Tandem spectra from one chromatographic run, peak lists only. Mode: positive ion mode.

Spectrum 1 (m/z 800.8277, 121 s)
m/z 280.098; 999 | 281.101; 82 | 282.094; 23 | 283.106; 110 | 345.077; 53 | 410.155; 95 | 410.656; 45 | 540.211; 236 | 540.712; 128 | 541.213; 60.

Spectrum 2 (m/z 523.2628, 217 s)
m/z 233.126; 180 | 313.127; 999 | 314.131; 148 | 331.138; 53.

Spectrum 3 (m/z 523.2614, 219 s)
m/z 233.126; 189 | 267.079; 50 | 313.126; 999 | 314.129; 138 | 331.137; 65.

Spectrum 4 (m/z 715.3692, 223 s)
m/z 249.092; 53 | 267.103; 55 | 295.098; 999 | 296.100; 135 | 313.108; 916 | 314.111; 104 | 331.118; 382 | 505.233; 594 | 506.236; 160 | 523.244; 185.

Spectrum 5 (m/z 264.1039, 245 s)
m/z 219.093; 999.

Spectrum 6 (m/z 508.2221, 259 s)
m/z 245.129; 22 | 264.103; 314 | 265.105; 27 | 267.111; 999 | 268.113; 38 | 386.163; 23.

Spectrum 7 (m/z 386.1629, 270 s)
m/z 120.081; 70 | 138.056; 46 | 160.052; 67 | 245.129; 117 | 264.104; 999 | 265.107; 105 | 283.077; 226 | 301.088; 184 | 319.099; 74.

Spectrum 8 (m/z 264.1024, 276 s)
m/z 70.064; 115 | 120.081; 143 | 160.053; 95 | 182.051; 138 | 199.065; 115 | 217.077; 351 | 218.081; 112 | 219.093; 137 | 262.098; 999 | 264.103; 829.

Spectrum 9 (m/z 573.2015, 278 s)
m/z 283.077; 868 | 284.081; 131 | 301.087; 652 | 302.092; 127 | 319.098; 303 | 320.103; 51 | 329.082; 999 | 330.085; 156 | 347.093; 304.

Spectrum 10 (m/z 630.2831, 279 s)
m/z 264.104; 999 | 265.107; 65 | 266.100; 20 | 386.163; 245 | 386.665; 124 | 387.167; 35.

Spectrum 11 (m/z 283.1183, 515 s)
m/z 91.055; 109 | 119.050; 999 | 120.052; 107 | 129.056; 54.

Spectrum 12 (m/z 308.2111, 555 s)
m/z 81.070; 664 | 95.085; 715 | 109.101; 465 | 211.065; 383 | 217.196; 395 | 235.206; 569 | 253.217; 999 | 291.165; 684 | 299.205; 579 | 308.210; 514.

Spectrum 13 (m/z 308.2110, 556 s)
m/z 81.069; 440 | 83.085; 465 | 95.086; 579 | 97.101; 566 | 109.102; 659 | 211.066; 558 | 253.217; 999 | 291.163; 749 | 299.206; 719 | 308.211; 514.

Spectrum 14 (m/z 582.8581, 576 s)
m/z 376.260; 45 | 395.234; 999 | 395.735; 519 | 396.238; 155 | 396.739; 28 | 397.234; 21 | 404.241; 447 | 404.742; 253 | 405.243; 77 | 582.859; 650.

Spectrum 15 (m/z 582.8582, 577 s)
m/z 376.260; 46 | 395.234; 999 | 395.735; 514 | 396.237; 146 | 397.231; 30 | 404.240; 456 | 404.742; 211 | 405.241; 82 | 582.859; 598.

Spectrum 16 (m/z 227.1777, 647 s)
m/z 81.069; 74 | 93.070; 40 | 95.084; 140 | 107.085; 39 | 150.055; 999 | 151.058; 108.

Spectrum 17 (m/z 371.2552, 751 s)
m/z 136.931; 113 | 154.943; 36 | 192.957; 42 | 371.255; 999.

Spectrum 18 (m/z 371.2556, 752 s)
m/z 136.932; 130 | 154.941; 43 | 192.959; 55 | 210.969; 40 | 371.255; 999.

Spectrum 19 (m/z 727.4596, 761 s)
m/z 120.966; 82 | 164.009; 105 | 563.502; 40 | 727.460; 999.

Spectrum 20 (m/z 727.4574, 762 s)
m/z 120.966; 64 | 164.009; 84 | 563.503; 22 | 727.459; 999.

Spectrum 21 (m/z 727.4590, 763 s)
m/z 120.967; 55 | 164.009; 63 | 563.498; 23 | 727.460; 999.

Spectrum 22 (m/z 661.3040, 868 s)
m/z 455.137; 278 | 456.140; 64 | 605.242; 162 | 606.246; 44 | 661.303; 999.

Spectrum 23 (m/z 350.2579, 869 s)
m/z 112.028; 999 | 112.993; 139 | 121.034; 162 | 131.002; 780 | 149.013; 170 | 223.050; 200 | 231.144; 218 | 295.195; 508 | 331.217; 218 | 350.259; 632.

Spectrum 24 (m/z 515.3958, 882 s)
m/z 112.028; 338 | 131.002; 158 | 223.049; 253 | 231.144; 408 | 295.195; 214 | 313.206; 147 | 350.258; 999 | 350.760; 423 | 387.243; 198 | 515.396; 377.

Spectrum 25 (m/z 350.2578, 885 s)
m/z 112.028; 215 | 131.002; 477 | 223.050; 128 | 231.144; 108 | 239.237; 150 | 295.196; 460 | 313.207; 306 | 313.274; 170 | 331.215; 99 | 350.258; 999.

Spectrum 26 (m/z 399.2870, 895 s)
m/z 83.009; 21 | 95.086; 41 | 339.266; 456 | 340.269; 96 | 399.287; 999.

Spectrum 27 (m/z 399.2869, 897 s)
m/z 339.266; 235 | 340.270; 71 | 399.287; 999.

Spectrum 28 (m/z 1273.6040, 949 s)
m/z 525.178; 24 | 581.239; 396 | 582.243; 120 | 583.246; 21 | 637.302; 999 | 638.305; 345 | 639.308; 65 | 1273.600; 424.

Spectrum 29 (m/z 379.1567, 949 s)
m/z 91.054; 96 | 147.117; 999 | 148.120; 109 | 338.128; 183 | 347.133; 132 | 356.137; 86 | 365.143; 95.

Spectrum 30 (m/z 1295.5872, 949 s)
m/z 637.303; 126 | 659.284; 999 | 660.287; 350 | 661.290; 72 | 977.431; 102 | 977.933; 105 | 1292.572; 83 | 1293.077; 195 | 1293.582; 204 | 1295.581; 430.

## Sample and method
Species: Burkholderia
Instrument: impact
Preparation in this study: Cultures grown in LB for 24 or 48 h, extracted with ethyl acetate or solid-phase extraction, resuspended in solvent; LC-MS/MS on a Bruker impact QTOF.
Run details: time: 24 h; extract: ethyl acetate; strain: Burkholderia thailandensis E264; medium: LB
Project: Burkholderia trimethoprim LB
Keywords: Burkholderia, Trimethoprim
